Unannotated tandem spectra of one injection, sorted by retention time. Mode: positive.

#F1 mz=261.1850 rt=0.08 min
MZ = [261.1848, 149.0233, 155.9763, 118.0878, 116.0547, 150.0280, 85.1106];
i = [100, 42, 6, 5, 4, 3, 3];

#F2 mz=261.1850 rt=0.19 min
MZ = [261.1846, 149.0252, 116.0542, 205.1257, 123.0815, 87.0453];
i = [100, 50, 13, 6, 4, 3];

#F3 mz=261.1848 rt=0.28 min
MZ = [261.1845, 149.0235, 205.1253, 150.0276, 116.0539];
i = [100, 47, 12, 5, 4];

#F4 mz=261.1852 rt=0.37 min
MZ = [261.1846, 149.0233, 205.1245, 116.0539, 95.0866, 156.8375];
i = [100, 66, 7, 5, 5, 5];

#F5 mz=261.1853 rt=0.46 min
MZ = [261.1848, 149.0231, 116.0541, 205.1257, 163.1138, 193.8478, 135.9058, 78.0311];
i = [100, 63, 7, 5, 5, 4, 4, 3];

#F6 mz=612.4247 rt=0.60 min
MZ = [166.0861, 120.0812, 271.1217, 136.0768, 297.1021, 110.0724, 353.9292, 223.0868, 116.0725, 201.2084];
i = [100, 63, 11, 9, 8, 7, 6, 5, 5, 5];

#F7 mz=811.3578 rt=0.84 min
MZ = [110.0716, 811.3574, 665.2896, 536.2483, 267.1079, 413.1855, 508.2627, 239.1169, 139.0404, 537.2573, 111.0761, 518.2381];
i = [100, 54, 12, 11, 10, 9, 9, 9, 7, 6, 5, 4];

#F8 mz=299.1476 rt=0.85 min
MZ = [299.1519, 187.0305, 187.1108, 116.0723, 241.1090, 183.1132, 86.0980, 205.0413, 90.0565, 95.0507, 167.0728, 99.0457, 281.1433, 240.1640, 85.0300, 215.0606, 255.0583, 151.0411, 283.1705, 239.0924, 120.0820, 84.0820, 109.0657, 165.0920, 139.0408, 83.0506, 87.0453, 181.0522];
i = [100, 12, 10, 9, 7, 6, 6, 6, 5, 5, 5, 5, 5, 5, 4, 4, 4, 4, 4, 3, 3, 3, 2, 2, 2, 2, 2, 2];

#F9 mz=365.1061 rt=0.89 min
MZ = [365.1047, 203.0556, 203.0229, 185.0448, 140.0700, 167.0729, 245.0371, 221.0332, 120.0822, 84.0820, 86.0975, 110.0729, 154.0515, 185.0147, 247.0294, 106.0508, 166.0876, 116.0718, 143.0830, 204.0586, 235.0778, 99.0452, 168.0766, 132.1033, 84.0453, 136.0765];
i = [100, 39, 17, 16, 12, 12, 11, 9, 7, 7, 6, 6, 3, 3, 3, 3, 2, 2, 2, 2, 2, 2, 2, 2, 2, 2];

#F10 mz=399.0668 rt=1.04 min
MZ = [163.0414, 140.0684, 285.0761, 110.0730, 127.0407, 229.1214, 183.1158, 86.0979, 184.0761, 181.0743, 225.0169, 85.0298, 145.0512, 158.0950, 175.1215, 163.0616, 116.0717, 183.1009, 104.1084, 112.0883, 197.1306, 217.0784, 143.1082, 103.0405, 129.0561, 239.0915, 97.0293, 219.0287];
i = [100, 46, 34, 25, 24, 23, 22, 20, 19, 19, 19, 18, 18, 18, 17, 15, 13, 10, 10, 8, 8, 8, 7, 7, 7, 7, 6, 6];

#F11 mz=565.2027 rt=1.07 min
MZ = [188.0705, 205.0970, 146.0599, 189.0738, 206.1003];
i = [100, 32, 19, 14, 5];

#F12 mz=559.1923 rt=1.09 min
MZ = [188.0704, 205.0970, 146.0600, 189.0738, 206.1003];
i = [100, 31, 21, 13, 4];

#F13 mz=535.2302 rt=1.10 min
MZ = [188.0704, 205.0970, 146.0599, 181.0718, 189.0739, 163.0388, 206.1002];
i = [100, 34, 18, 15, 12, 11, 4];

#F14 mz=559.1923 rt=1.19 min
MZ = [188.0704, 205.1001, 146.0601, 189.0765, 206.1027, 163.0405, 299.1480, 167.0718];
i = [100, 28, 21, 15, 5, 5, 4, 4];

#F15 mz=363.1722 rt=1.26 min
MZ = [303.1411, 304.1446, 203.0521, 303.1084];
i = [100, 18, 6, 5];

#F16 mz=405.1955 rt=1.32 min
MZ = [345.1629, 405.1947, 302.1568, 346.1660, 86.0978, 303.1664, 345.1228];
i = [100, 46, 39, 19, 11, 6, 5];

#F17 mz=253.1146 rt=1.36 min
MZ = [193.0835, 194.0868];
i = [100, 12];

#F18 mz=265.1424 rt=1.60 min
MZ = [175.0753, 135.0804, 203.1065, 247.1325, 187.1116, 119.0856, 161.0959, 175.1115, 201.1272, 165.0909, 159.1167, 229.1221, 159.0804, 147.0803, 105.0702, 121.0649, 109.0650, 95.0496, 217.1220, 111.0443, 211.1115, 173.0960, 145.1011, 131.0856, 173.1323, 193.0859, 157.1011, 123.0805];
i = [100, 90, 76, 74, 64, 60, 58, 56, 55, 54, 49, 48, 47, 41, 41, 40, 39, 38, 34, 34, 34, 33, 31, 31, 30, 29, 28, 27];

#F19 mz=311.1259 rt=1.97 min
MZ = [211.0753, 253.0856, 225.0910, 212.0786, 275.1065, 251.1066, 269.1168, 293.1134, 254.0890, 151.0391, 257.0961, 249.0905];
i = [100, 21, 17, 17, 9, 7, 5, 5, 5, 5, 4, 4];

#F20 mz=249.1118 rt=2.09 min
MZ = [159.0804, 187.0753, 131.0856, 189.0909, 204.0780, 231.1014, 129.0700, 161.0960, 157.0649, 109.0651, 171.0802, 99.0444, 121.0649, 173.0961, 133.1012, 209.0785, 191.1065, 143.0855, 189.1303, 145.1011, 221.1207, 123.0804, 216.0780, 93.0703, 135.0805, 95.0497, 85.0653, 231.1414];
i = [100, 78, 52, 51, 40, 38, 31, 31, 23, 22, 21, 18, 18, 18, 18, 17, 16, 16, 15, 15, 14, 14, 14, 14, 14, 14, 14, 13];

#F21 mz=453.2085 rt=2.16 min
MZ = [453.2093, 123.0441, 136.0773, 86.0969, 181.0502, 139.0403];
i = [100, 1, 1, 1, 1, 1];

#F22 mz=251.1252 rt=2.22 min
MZ = [251.1252, 191.1050, 99.0444, 85.0653, 192.1050, 107.0494, 175.1116, 109.0651, 123.0806, 135.0805, 95.0496, 145.1011, 233.1202, 93.0703, 95.0860, 173.0962, 107.0858, 105.0703, 125.0598, 133.1013, 187.1143, 147.0805, 121.0649, 149.0958, 205.1251, 193.0852, 97.0651, 193.0632];
i = [100, 13, 11, 10, 10, 9, 9, 8, 8, 7, 7, 7, 6, 6, 6, 6, 6, 6, 5, 5, 5, 5, 5, 5, 5, 5, 5, 5];

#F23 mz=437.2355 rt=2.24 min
MZ = [437.2357, 86.0977, 151.0409, 109.1026, 139.0516, 154.1230];
i = [100, 1, 1, 1, 1, 1];

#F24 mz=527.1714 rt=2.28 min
MZ = [527.1733, 317.0896, 163.0752, 317.1434, 137.0596, 151.0389, 151.0775, 189.0911, 233.0786, 299.1273, 318.1417, 175.0754, 318.0877, 181.0497, 164.0788, 267.1562, 120.0824, 271.1009, 167.0700, 207.1014, 283.1557, 86.0970, 273.1126, 149.0616, 131.0508, 184.0755, 300.1353, 229.0724];
i = [100, 35, 24, 16, 14, 10, 9, 8, 7, 7, 6, 5, 5, 5, 4, 4, 4, 4, 4, 4, 4, 3, 3, 3, 2, 2, 2, 2];

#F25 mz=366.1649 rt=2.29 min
MZ = [234.1236, 235.1267, 150.0661];
i = [100, 17, 5];

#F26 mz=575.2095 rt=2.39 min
MZ = [575.2094, 249.1116, 235.0614, 181.0493, 547.1415, 86.0970, 137.0614, 287.0598, 167.0723, 123.0456, 163.0772];
i = [100, 5, 4, 4, 3, 2, 1, 1, 1, 1, 1];

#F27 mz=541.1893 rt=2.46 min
MZ = [181.0494, 219.1014, 182.0528, 289.1067, 220.1048, 209.0805, 199.0596];
i = [100, 19, 11, 6, 5, 4, 4];

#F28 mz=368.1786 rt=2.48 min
MZ = [236.1391, 218.1286, 237.1423, 219.1319, 148.0503];
i = [100, 41, 17, 6, 6];

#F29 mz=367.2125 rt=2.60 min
MZ = [367.2107, 99.0444, 349.2072, 351.2172, 309.1723, 121.0398, 109.0650, 123.0820, 165.0909, 95.0505, 125.0961, 135.0806, 107.0858, 93.0703, 149.0961, 95.0859, 137.0960, 137.0598, 183.1015, 111.0807, 203.0940, 97.0652, 153.0910, 89.0601, 85.0654, 349.1718, 127.0756, 139.0502];
i = [100, 7, 6, 5, 5, 5, 4, 4, 4, 3, 3, 3, 3, 3, 3, 3, 3, 3, 3, 2, 2, 2, 2, 2, 2, 2, 2, 2];

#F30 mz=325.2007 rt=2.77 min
MZ = [325.2038, 99.0445, 109.0651, 123.0806, 125.0962, 137.0597, 95.0496, 107.0858, 163.1115, 163.0752, 95.0860, 135.0805, 85.0653, 153.0909, 149.0961, 181.0495, 93.0703, 165.0909, 121.0398, 127.0755, 119.0857, 133.1011, 81.0704, 83.0497, 97.0651, 111.0807, 121.1014, 137.0961];
i = [100, 24, 18, 16, 15, 13, 13, 12, 10, 10, 10, 10, 10, 10, 9, 9, 9, 9, 9, 9, 9, 9, 9, 8, 8, 8, 8, 8];

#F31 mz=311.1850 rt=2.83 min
MZ = [311.1823, 151.0390, 209.1172, 125.0598, 99.0445, 125.0962, 123.0806, 107.0859, 95.0860, 109.0651, 155.1066, 121.1013, 293.1741, 93.0704, 109.1015, 133.1012, 163.1117, 119.0858, 97.0653, 153.0910, 95.0496, 127.1119, 111.0808, 149.0961, 81.0705, 137.0961, 135.0805, 181.1221];
i = [100, 68, 38, 30, 22, 21, 19, 19, 18, 17, 17, 16, 15, 15, 14, 12, 12, 12, 12, 12, 11, 11, 11, 11, 10, 10, 10, 10];

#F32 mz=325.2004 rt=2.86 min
MZ = [325.1979, 99.0444, 125.0962, 123.0806, 107.0858, 109.0650, 95.0859, 163.1116, 95.0496, 85.0653, 181.0493, 135.0804, 153.0909, 93.0703, 295.1262, 111.0807, 121.1013, 81.0704, 137.0961, 149.0960, 97.0652, 165.0908, 119.0857, 109.1014, 133.1012, 127.0755, 291.1997, 289.1842];
i = [100, 10, 8, 7, 6, 6, 5, 5, 5, 5, 5, 4, 4, 4, 4, 4, 4, 4, 4, 4, 4, 4, 4, 4, 4, 3, 3, 3];

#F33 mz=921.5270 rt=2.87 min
MZ = [921.5230, 181.0498, 163.0410, 81.0348, 137.0612, 83.0501, 86.0973, 79.0553];
i = [100, 2, 1, 1, 1, 1, 1, 1];

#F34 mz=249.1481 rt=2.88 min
MZ = [249.1510, 163.1116, 145.1012, 189.1301, 191.1062, 107.0858, 231.1375, 109.0651, 133.1029, 99.0445, 233.1532, 105.0702, 93.0703, 131.0856, 123.0821, 95.0496, 119.0857, 135.0805, 173.0959, 95.0860, 121.0649, 159.0804, 81.0704, 171.1166, 161.0962, 189.0951, 149.0959, 137.0960];
i = [100, 35, 29, 28, 25, 25, 24, 24, 24, 24, 23, 23, 22, 22, 21, 21, 21, 20, 20, 20, 20, 17, 17, 16, 16, 15, 15, 15];

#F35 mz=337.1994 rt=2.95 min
MZ = [337.2039, 109.0651, 99.0445, 125.0961, 95.0495, 120.0810, 153.0909, 111.0807, 95.0860, 123.0806, 107.0858, 135.0805, 149.0960, 93.0704, 166.0883, 165.0908, 81.0705, 119.0858, 127.0753, 133.1012, 321.1744, 301.1847, 137.0960, 145.1009, 105.0703, 319.1946, 85.0654, 121.1012];
i = [100, 13, 12, 11, 10, 9, 8, 8, 8, 8, 8, 8, 7, 7, 6, 6, 6, 5, 5, 5, 5, 5, 5, 5, 5, 5, 5, 5];

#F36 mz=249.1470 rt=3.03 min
MZ = [249.1501, 191.1065, 131.0855, 145.1011, 171.1168, 173.0960, 231.1378, 99.0445, 159.0805, 123.0807, 233.1532, 109.0651, 85.0653, 189.1273, 107.0859, 135.0805, 95.0860, 133.1013, 187.0752, 105.0703, 161.0959, 119.0872, 93.0703, 163.1118, 81.0705, 175.1119, 121.1013, 147.1169];
i = [100, 15, 14, 13, 12, 11, 10, 10, 9, 8, 8, 8, 8, 7, 7, 7, 7, 7, 6, 6, 6, 6, 6, 6, 6, 5, 5, 5];

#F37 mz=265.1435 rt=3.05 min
MZ = [265.1418, 99.0444, 249.1520, 109.0651, 95.0495, 123.0806, 247.1364, 93.0703, 107.0858, 249.1156, 149.0961, 135.0804, 119.0857, 231.1377, 145.1012, 161.0961, 121.1013, 209.1172, 167.1066, 205.1223, 191.1062, 105.0702, 133.1011, 121.0649, 95.0859, 81.0704, 111.0808, 189.1300];
i = [100, 43, 38, 32, 30, 28, 26, 26, 24, 24, 24, 24, 23, 23, 23, 23, 23, 22, 21, 20, 20, 20, 19, 19, 19, 19, 18, 18];

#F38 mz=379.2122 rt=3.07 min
MZ = [379.2143, 99.0444, 125.0961, 109.0650, 107.0859, 95.0497, 93.0703, 95.0859, 123.0805, 149.0979, 81.0705, 209.1168, 135.0806, 111.0808, 153.0929, 97.0652, 125.0598, 363.1860, 319.1937, 121.1012, 137.0960, 133.1028, 85.0661, 127.0753, 321.1733, 119.0871, 165.0909, 151.0753];
i = [100, 8, 7, 6, 6, 5, 5, 5, 5, 5, 5, 4, 4, 4, 4, 4, 4, 4, 4, 3, 3, 3, 3, 3, 3, 3, 3, 3];

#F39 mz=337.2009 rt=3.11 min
MZ = [337.1977, 109.0651, 99.0445, 123.0806, 125.0962, 95.0495, 107.0859, 111.0808, 149.0960, 95.0860, 135.0804, 93.0703, 81.0704, 153.0910, 119.0870, 97.0653, 85.0653, 319.1954, 137.0960, 321.1746, 167.1066, 133.1012, 165.0908, 127.0755, 121.1027, 145.1012, 163.1116, 151.0752];
i = [100, 10, 10, 9, 8, 7, 7, 7, 6, 6, 6, 6, 5, 5, 5, 5, 5, 5, 5, 5, 5, 5, 4, 4, 4, 4, 4, 4];

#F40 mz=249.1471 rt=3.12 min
MZ = [249.1501, 109.0650, 145.1010, 99.0444, 85.0652, 131.0855, 189.1272, 107.0858, 191.1062, 105.0702, 93.0702, 123.0806, 135.0804, 149.0961, 133.1011, 119.0857, 147.1167, 121.0648, 175.1114, 95.0859, 231.1379, 173.0960, 171.1167, 233.1530, 81.0704, 159.0801, 161.0961, 95.0495];
i = [100, 16, 16, 13, 13, 12, 12, 11, 11, 11, 11, 11, 11, 10, 10, 10, 9, 9, 9, 9, 9, 9, 9, 8, 8, 8, 8, 8];

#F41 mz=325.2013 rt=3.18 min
MZ = [325.2039, 137.0598, 251.1616, 99.0445, 163.0752, 109.0651, 125.0962, 123.0807, 107.0859, 93.0704, 95.0860, 97.0652, 95.0496, 135.0805, 133.1012, 289.1842, 121.1013, 99.0809, 137.0961, 81.0705, 119.0857, 133.0648, 111.0807, 181.0494, 165.0909, 307.1958, 109.1015, 121.0650];
i = [100, 75, 71, 67, 52, 46, 43, 43, 41, 37, 36, 34, 33, 31, 29, 29, 27, 27, 27, 27, 27, 27, 26, 26, 26, 26, 26, 26];

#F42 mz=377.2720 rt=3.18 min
MZ = [151.0411, 125.0979, 95.0871, 99.0457, 107.0872, 109.0665, 81.0713, 109.1029, 93.0715, 135.0824, 133.1030, 181.0522, 119.0873, 123.0823, 193.1416, 127.0772, 121.1030, 145.1033, 178.0651, 149.0983, 153.0933, 111.0821, 127.1136, 147.1168, 137.0598, 95.0507, 83.0506, 179.0699];
i = [100, 84, 75, 74, 74, 71, 60, 57, 57, 52, 52, 52, 48, 47, 47, 47, 47, 47, 44, 43, 43, 42, 42, 41, 41, 41, 40, 40];

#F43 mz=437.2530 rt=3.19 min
MZ = [437.2493, 89.0603, 133.0860, 125.0962, 109.0651, 123.0806, 107.0859, 99.0445, 95.0496, 135.0804, 419.2458, 93.0704, 151.0754, 95.0859, 81.0704, 153.0907, 123.0433, 149.0957, 85.0654, 111.0807, 97.0652, 379.2069, 217.1419, 127.0756, 377.2333, 119.0858, 245.1359, 121.1013];
i = [100, 8, 6, 5, 5, 5, 4, 4, 4, 3, 3, 3, 3, 3, 3, 3, 3, 3, 3, 3, 3, 3, 3, 3, 3, 3, 2, 2];

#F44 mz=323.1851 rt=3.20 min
MZ = [323.1888, 99.0457, 181.0523, 109.0665, 123.0823, 107.0872, 95.0507, 125.0980, 153.0932, 95.0871, 135.0824, 305.1795, 93.0715, 97.0664, 251.1662, 119.0873, 307.1962, 81.0713, 165.0934, 111.0822, 149.0984, 289.1846, 161.0985, 85.0663, 137.0981, 163.1117, 121.0666, 105.0716];
i = [100, 11, 8, 7, 7, 6, 6, 6, 6, 6, 5, 5, 5, 5, 5, 4, 4, 4, 4, 4, 4, 4, 4, 4, 4, 4, 4, 4];

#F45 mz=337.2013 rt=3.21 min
MZ = [337.1977, 99.0445, 109.0651, 123.0806, 95.0496, 153.0908, 125.0962, 95.0859, 279.1566, 111.0808, 93.0703, 149.0961, 81.0704, 107.0859, 135.0805, 319.1944, 169.0493, 133.1013, 137.0959, 165.0908, 119.0857, 85.0653, 121.1012, 125.0598, 127.1117, 97.0652, 151.0753, 127.0769];
i = [100, 9, 9, 9, 8, 8, 8, 7, 7, 7, 7, 6, 6, 6, 6, 6, 6, 6, 5, 5, 5, 5, 5, 5, 5, 4, 4, 4];

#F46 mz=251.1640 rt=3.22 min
MZ = [133.1012, 251.1668, 99.0444, 93.0703, 85.0653, 125.0962, 123.0805, 175.1116, 107.0859, 109.0651, 135.0804, 151.1117, 233.1534, 105.0702, 81.0704, 95.0859, 147.1167, 119.0857, 95.0495, 173.1325, 113.0599, 157.1011, 149.0960, 145.1011, 109.1014, 131.0856, 121.1013, 111.0807];
i = [100, 99, 95, 91, 91, 82, 78, 73, 67, 60, 57, 57, 56, 56, 52, 51, 50, 48, 42, 38, 36, 36, 35, 35, 34, 34, 33, 33];

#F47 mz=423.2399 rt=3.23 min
MZ = [423.2389, 99.0445, 125.0961, 109.0651, 123.0804, 107.0859, 153.0908, 149.0960, 135.0804, 95.0496, 111.0807, 123.0425, 165.0907, 93.0703, 95.0859, 127.0754, 97.0652, 81.0704, 85.0653, 83.0497, 133.1013, 161.0959, 139.0753, 137.0961, 151.0751, 141.0909, 119.0857, 137.0598];
i = [100, 16, 15, 14, 13, 12, 10, 10, 10, 10, 10, 9, 9, 9, 9, 9, 8, 8, 8, 7, 7, 7, 7, 7, 7, 7, 6, 6];

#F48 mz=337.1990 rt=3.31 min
MZ = [337.1980, 109.0650, 99.0444, 107.0858, 95.0859, 123.0805, 125.0962, 279.1564, 95.0495, 107.0495, 153.0909, 135.0804, 93.0703, 119.0856, 81.0705, 137.0599, 149.0979, 111.0806, 151.0755, 121.1013, 145.1010, 319.1951, 127.1118, 109.1016, 133.1011, 105.0702, 141.0910, 97.0652];
i = [100, 5, 5, 5, 5, 5, 5, 5, 4, 4, 4, 4, 4, 4, 3, 3, 3, 3, 3, 3, 3, 3, 3, 3, 3, 3, 3, 3];

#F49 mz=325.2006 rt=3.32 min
MZ = [107.0494, 99.0444, 109.0651, 107.0858, 123.0805, 325.2042, 125.0962, 93.0703, 95.0860, 131.0492, 137.0597, 95.0495, 291.1999, 135.0804, 97.0652, 119.0856, 81.0704, 127.1118, 163.1116, 111.0806, 85.0654, 109.1015, 289.1788, 149.0960, 153.0909, 121.0650, 137.0960, 133.1012];
i = [100, 90, 72, 71, 69, 68, 68, 61, 60, 59, 58, 54, 51, 49, 47, 47, 46, 46, 44, 44, 41, 41, 40, 40, 40, 38, 38, 38];

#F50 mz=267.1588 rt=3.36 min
MZ = [267.1570, 99.0445, 249.1520, 209.1170, 81.0704, 109.0651, 107.0858, 95.0860, 93.0703, 191.1066, 85.0654, 135.0803, 121.1013, 123.0807, 231.1378, 149.0961, 167.1066, 133.1012, 189.1271, 119.0858, 125.0599, 97.0652, 95.0496, 125.0962, 145.1011, 111.0807, 105.0702, 101.0602];
i = [100, 61, 56, 47, 46, 44, 44, 44, 42, 39, 39, 38, 37, 36, 35, 31, 30, 30, 29, 29, 28, 28, 28, 27, 27, 26, 25, 25];

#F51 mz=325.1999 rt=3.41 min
MZ = [99.0444, 325.2036, 123.0806, 95.0859, 107.0858, 109.0651, 127.1118, 125.0961, 93.0703, 289.1792, 83.0497, 137.0597, 119.0857, 97.0652, 291.1998, 109.1014, 135.0804, 81.0704, 149.0960, 153.0910, 151.1116, 133.1012, 137.0961, 155.1066, 121.1013, 95.0495, 307.1952, 105.0702];
i = [100, 98, 98, 85, 83, 79, 74, 74, 71, 70, 68, 65, 64, 64, 62, 61, 60, 59, 59, 57, 56, 55, 54, 54, 53, 51, 50, 49];

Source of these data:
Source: Homo sapiens
Acquired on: Q Exactive
Material: skin swab
Project: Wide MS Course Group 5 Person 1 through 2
